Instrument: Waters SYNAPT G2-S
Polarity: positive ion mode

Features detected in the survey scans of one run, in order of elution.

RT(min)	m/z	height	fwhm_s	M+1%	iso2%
12.05	126.078	3.0e2	15	-	-
12.05	258.137	2.6e2	72	-	-
12.05	149.072	2.1e2	16	-	-
12.10	230.145	6.1e2	28	-	-
12.10	666.982	5.5e2	25	-	-
12.10	325.269	4.8e2	49	-	-
12.10	139.087	4.7e2	188	-	-
12.10	277.107	4.5e2	41	-	-
12.10	817.666	3.3e2	145	-	-
12.10	259.079	3.2e2	68	-	-
12.10	846.700	3.1e2	97	-	-
12.10	329.155	2.5e2	72	-	-
12.10	735.821	2.5e2	44	-	-
12.10	758.220	2.1e2	35	-	-
12.18	162.103	9.2e2	148	-	-
12.18	305.156	5.5e2	99	-	-
12.18	153.103	4.7e2	77	-	-
12.18	504.846	4.5e2	152	-	-
12.18	287.147	4.5e2	176	-	-
12.18	232.171	3.6e2	40	-	-
12.18	479.849	3.1e2	28	-	-
12.18	181.096	3.0e2	59	-	-
12.18	464.858	2.5e2	51	-	-
12.18	175.084	2.3e2	68	-	-
12.18	120.081	2.1e2	25	-	-
12.24	377.121	5.8e2	116	-	-
12.24	172.112	3.6e2	120	-	-
12.24	252.877	2.2e2	36	-	-
12.24	309.148	2.2e2	25	-	-
12.24	113.071	2.1e2	51	-	-
12.32	257.136	1.6e3	240	-	-
12.32	315.178	1.1e3	147	-	-
12.32	631.104	9.9e2	20	-	-
12.32	245.136	5.9e2	192	-	-
12.32	329.191	3.4e2	73	-	-
12.32	174.103	3.2e2	120	-	-
12.32	650.855	3.0e2	40	-	-
12.32	257.099	2.6e2	48	-	-
12.32	132.082	2.5e2	28	-	-
12.32	186.128	2.5e2	40	-	-
